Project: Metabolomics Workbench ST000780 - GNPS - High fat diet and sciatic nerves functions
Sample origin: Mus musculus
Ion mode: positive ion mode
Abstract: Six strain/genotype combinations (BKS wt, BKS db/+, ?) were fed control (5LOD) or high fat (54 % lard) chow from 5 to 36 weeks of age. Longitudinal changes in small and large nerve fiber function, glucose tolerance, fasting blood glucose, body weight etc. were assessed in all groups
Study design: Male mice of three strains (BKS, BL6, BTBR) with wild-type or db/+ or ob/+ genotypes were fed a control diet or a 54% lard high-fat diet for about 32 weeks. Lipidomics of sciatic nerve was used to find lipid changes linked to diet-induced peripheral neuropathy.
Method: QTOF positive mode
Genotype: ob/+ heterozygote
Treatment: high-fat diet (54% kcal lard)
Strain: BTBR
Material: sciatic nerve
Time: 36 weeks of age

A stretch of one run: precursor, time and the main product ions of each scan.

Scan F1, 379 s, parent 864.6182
strong (>30%): 806.568
medium (5-30%): 184.074 864.619

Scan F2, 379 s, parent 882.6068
strong (>30%): 605.550 882.598
medium (5-30%): 184.074 865.576

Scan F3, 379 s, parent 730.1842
strong (>30%): 184.074
medium (5-30%): 185.077 712.575

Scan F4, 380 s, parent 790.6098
strong (>30%): 605.546
medium (5-30%): 352.286 606.583 606.953 607.161 607.353 607.534 732.551
weak (<5%): 339.290 341.306 603.614

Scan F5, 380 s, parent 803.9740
strong (>30%): 605.545
medium (5-30%): 184.075 265.259 339.293 341.305 352.283 354.301 603.649

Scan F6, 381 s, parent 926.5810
strong (>30%): 732.552
medium (5-30%): 184.074 926.578

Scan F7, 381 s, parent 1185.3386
strong (>30%): 605.547 790.554
medium (5-30%): 606.552 791.557

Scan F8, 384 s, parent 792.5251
strong (>30%): 606.552 607.553
medium (5-30%): 605.548

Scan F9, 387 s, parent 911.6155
strong (>30%): 717.588
medium (5-30%): 184.073 779.656 877.623 911.615

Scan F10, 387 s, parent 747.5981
strong (>30%): 184.073 604.536 747.598
weak (<5%): 603.535 730.548

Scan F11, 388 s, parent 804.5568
strong (>30%): 605.549 804.555
medium (5-30%): 621.482 745.475
weak (<5%): 184.072 619.569

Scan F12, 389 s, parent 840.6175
strong (>30%): 655.565 782.568
medium (5-30%): 184.074 699.534

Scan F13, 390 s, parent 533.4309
strong (>30%): 59.062 533.431

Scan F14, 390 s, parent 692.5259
strong (>30%): 577.518
medium (5-30%): 184.074 675.500

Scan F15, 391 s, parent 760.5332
strong (>30%): 184.073 185.076
medium (5-30%): 186.077 758.134
weak (<5%): 606.553

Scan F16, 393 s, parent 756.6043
strong (>30%): 184.074 558.527 576.535 738.584
medium (5-30%): 262.251 546.528 560.530 573.482 732.561 754.555
weak (<5%): 250.249 558.572

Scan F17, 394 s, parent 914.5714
strong (>30%): 782.650 800.661 880.617
medium (5-30%): 602.585 620.597 720.553 914.583
weak (<5%): 862.609

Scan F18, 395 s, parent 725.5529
strong (>30%): 337.275 338.278 339.291 340.293 386.246 387.250 584.510
medium (5-30%): 335.259 336.262 388.263 389.266 390.276 391.282 462.306 463.302 583.499 707.523
weak (<5%): 460.289

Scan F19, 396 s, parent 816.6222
strong (>30%): 758.569
medium (5-30%): 184.074 631.566 675.532

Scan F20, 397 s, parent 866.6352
strong (>30%): 808.583
medium (5-30%): 184.073 681.580

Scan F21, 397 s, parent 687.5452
strong (>30%): 687.547
medium (5-30%): 59.062 499.429 611.488 629.490
weak (<5%): 149.074 184.072 422.403 611.460 678.916

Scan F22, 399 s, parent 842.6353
strong (>30%): 784.582
medium (5-30%): 184.073 657.576 842.630

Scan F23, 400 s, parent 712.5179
strong (>30%): 325.273 337.278 388.262 571.506
medium (5-30%): 294.283 323.264 339.287 376.263 448.274 695.484
weak (<5%): 710.235

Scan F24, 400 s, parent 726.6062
strong (>30%): 264.269 546.523 564.534
medium (5-30%): 252.269 282.280 300.292 534.527 548.541
weak (<5%): 585.521

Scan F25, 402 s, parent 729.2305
strong (>30%): 184.074 264.268 548.540 566.553 711.605
medium (5-30%): 59.064 135.117 265.279 266.280 311.255 339.284 339.296 548.522 549.533 549.563 550.548 566.529 710.587

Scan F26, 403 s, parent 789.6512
strong (>30%): 731.605
medium (5-30%): 184.073

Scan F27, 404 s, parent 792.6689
strong (>30%): 184.074 607.557 734.569
medium (5-30%): 264.269 605.549 606.554 651.536
weak (<5%): 612.608

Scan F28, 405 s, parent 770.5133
strong (>30%): 572.539 590.549 752.602
medium (5-30%): 262.253 560.542 770.508
weak (<5%): 629.541

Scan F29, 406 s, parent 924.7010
strong (>30%): 792.670 810.678 890.638
medium (5-30%): 612.609 630.618 809.667
weak (<5%): 264.270 648.627

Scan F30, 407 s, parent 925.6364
strong (>30%): 731.604 793.674 811.680 891.641
medium (5-30%): 184.073 631.619 666.635 828.690 908.657 925.636
weak (<5%): 613.610 792.672

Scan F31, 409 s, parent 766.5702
strong (>30%): 766.569
medium (5-30%): 184.073 625.516
weak (<5%): 478.324 581.544

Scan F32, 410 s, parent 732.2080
strong (>30%): 184.073
medium (5-30%): 185.076 714.604
weak (<5%): 713.601

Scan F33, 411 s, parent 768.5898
strong (>30%): 627.533 760.583 768.581
medium (5-30%): 184.073

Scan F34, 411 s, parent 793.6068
strong (>30%): 184.072 608.566 652.535 735.567
medium (5-30%): 185.078 605.547 606.555 607.551 613.609 734.566 760.572

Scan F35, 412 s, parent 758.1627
strong (>30%): 184.074
medium (5-30%): 185.082 578.562 734.562 736.579 737.584 740.604 755.606

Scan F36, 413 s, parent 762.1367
strong (>30%): 184.074
medium (5-30%): 125.000 185.076

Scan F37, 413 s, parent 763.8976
strong (>30%): 184.074 185.076 186.078
medium (5-30%): 584.558 746.613
weak (<5%): 187.081 566.549 761.145

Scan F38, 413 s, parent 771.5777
strong (>30%): 753.604 760.582
medium (5-30%): 184.073 262.253 263.256 573.542 591.552 599.501 630.540 723.491 761.585
weak (<5%): 590.547 762.589

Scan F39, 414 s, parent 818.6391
strong (>30%): 633.578 760.582
medium (5-30%): 184.074

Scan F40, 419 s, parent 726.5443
strong (>30%): 339.288 388.260 585.521 726.537
medium (5-30%): 337.273 390.276 462.297 708.531

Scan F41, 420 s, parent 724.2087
strong (>30%): 361.272 364.255 583.508
medium (5-30%): 203.175 213.160 266.286 279.273 339.293 364.274 484.277 706.501
weak (<5%): 689.549

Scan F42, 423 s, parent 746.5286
strong (>30%): 605.540
medium (5-30%): 184.074 603.533 604.537

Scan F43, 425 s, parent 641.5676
strong (>30%): 605.547
medium (5-30%): 339.293 341.305 606.550 623.553

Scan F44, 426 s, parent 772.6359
strong (>30%): 592.564 610.574
medium (5-30%): 184.073 574.559 603.528 627.533 629.538 631.553 737.613 754.617
weak (<5%): 341.308 630.547

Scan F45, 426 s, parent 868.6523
strong (>30%): 810.600
medium (5-30%): 184.073 683.595

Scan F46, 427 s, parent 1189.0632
strong (>30%): 1120.698 1183.386 1183.721
medium (5-30%): 289.151 760.581 937.105 993.654 1050.191 1087.340 1087.676 1120.363 1139.702 1173.258 1173.762 1177.708 1178.049 1184.055 1189.060

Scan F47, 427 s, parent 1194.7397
strong (>30%): 1120.360 1120.696 1183.386 1183.721
medium (5-30%): 289.149 937.108 993.651 1050.193 1087.335 1087.673 1123.726 1173.256 1173.763 1177.715 1178.043 1184.057 1189.062 1189.394

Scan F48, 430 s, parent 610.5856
strong (>30%): 59.064 610.586
medium (5-30%): 264.269 312.262 338.278 534.524 575.493 592.562
weak (<5%): 311.259 313.265 337.274 339.282 574.554 593.503

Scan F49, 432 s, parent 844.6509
strong (>30%): 659.597 786.599
medium (5-30%): 184.074

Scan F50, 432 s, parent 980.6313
strong (>30%): 786.600
medium (5-30%): 184.074 980.626

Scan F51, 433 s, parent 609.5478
strong (>30%): 311.260 312.263 337.275 338.278 574.491
medium (5-30%): 592.503

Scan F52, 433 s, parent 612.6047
strong (>30%): 59.063 265.274 594.573
medium (5-30%): 60.066 253.275 264.271 266.276 313.270 338.276 339.290 536.530 564.565 576.550 576.572 577.523 593.559
weak (<5%): 284.273

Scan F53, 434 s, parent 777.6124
strong (>30%): 385.275 386.278 392.294 393.296 636.542
medium (5-30%): 184.074 509.283 759.551
weak (<5%): 185.077 307.301 508.285

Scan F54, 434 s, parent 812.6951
strong (>30%): 184.074 794.684
medium (5-30%): 185.077 264.270 614.627 632.632

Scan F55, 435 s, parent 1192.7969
strong (>30%): 1192.800
medium (5-30%): 259.170 1063.655 1119.724
weak (<5%): 203.106 534.521 534.539 535.527 552.527 553.539 616.641 794.671 839.387 897.586 951.522 1007.587 1175.760 1175.810

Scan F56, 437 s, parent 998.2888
strong (>30%): 998.288
medium (5-30%): 341.017 355.070 371.101 429.089 445.120 503.108 963.255
weak (<5%): 223.063 266.997 281.054 295.103 297.083 359.025 369.123 519.145 651.124 947.251

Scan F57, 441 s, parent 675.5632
strong (>30%): 59.063 675.564
medium (5-30%): 337.269 337.285 599.502
weak (<5%): 339.290 657.542

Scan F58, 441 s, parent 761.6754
strong (>30%): 184.074 185.077
medium (5-30%): 186.078 743.630
weak (<5%): 759.190

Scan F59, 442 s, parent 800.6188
strong (>30%): 782.641 800.624
medium (5-30%): 184.073 262.252 263.256 341.306 601.571 602.576 603.533 619.586 620.587
weak (<5%): 337.275 600.571 618.578

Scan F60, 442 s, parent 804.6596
strong (>30%): 746.604
medium (5-30%): 184.074 417.335 663.570 804.653
weak (<5%): 415.322

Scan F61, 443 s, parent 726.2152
strong (>30%): 339.288 388.261 585.523
medium (5-30%): 337.274 390.285 462.296 683.489 708.567

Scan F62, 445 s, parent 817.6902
strong (>30%): 759.634 782.640 800.653 817.692
medium (5-30%): 184.073 602.576 619.583 620.587 638.606 730.562 741.631
weak (<5%): 601.575

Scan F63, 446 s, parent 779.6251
strong (>30%): 387.290 388.294 392.293 393.296 638.560
medium (5-30%): 389.305 390.310 511.305 594.583 637.553 761.578
weak (<5%): 362.280 510.301 777.105

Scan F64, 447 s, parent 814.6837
strong (>30%): 814.683
medium (5-30%): 184.073 576.572 738.623
weak (<5%): 59.063 185.077 186.079 264.270 558.562 594.582 756.636 796.667 812.072

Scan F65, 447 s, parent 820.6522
strong (>30%): 762.600
medium (5-30%): 184.074
weak (<5%): 635.588

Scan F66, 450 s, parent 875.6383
strong (>30%): 690.636 788.611 875.642
medium (5-30%): 184.074 687.626 688.633 689.635

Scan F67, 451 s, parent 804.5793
strong (>30%): 769.638 787.648
medium (5-30%): 184.074 264.269 390.276 415.322 589.574 605.553 607.583 663.573 746.604
weak (<5%): 606.581 788.615

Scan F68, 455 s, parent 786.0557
strong (>30%): 184.074 768.630
medium (5-30%): 264.270 588.571 605.602 606.581 623.615 767.646
weak (<5%): 783.637

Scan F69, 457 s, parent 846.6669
strong (>30%): 661.610 788.612
medium (5-30%): 184.074

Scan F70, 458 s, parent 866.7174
strong (>30%): 866.717
medium (5-30%): 628.602 790.651 808.662
weak (<5%): 59.063 184.074 262.051 262.253 264.270 610.591 646.611 661.614 788.630

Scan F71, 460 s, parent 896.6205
strong (>30%): 711.627 838.631 896.633
medium (5-30%): 425.400

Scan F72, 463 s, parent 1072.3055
strong (>30%): 1072.303
medium (5-30%): 281.052 355.070 371.101 429.088 445.118 788.615 1037.265
weak (<5%): 221.088 267.004 297.084 341.018 503.101 519.147 577.141 593.146 1021.214 1068.870

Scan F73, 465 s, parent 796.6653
strong (>30%): 616.602 778.655 796.662
medium (5-30%): 264.268 598.590 634.613
weak (<5%): 655.568

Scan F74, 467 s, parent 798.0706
strong (>30%): 617.607 779.651
medium (5-30%): 262.253 263.256 264.267 599.597 602.573 616.600 780.651
weak (<5%): 604.599 635.614 657.577
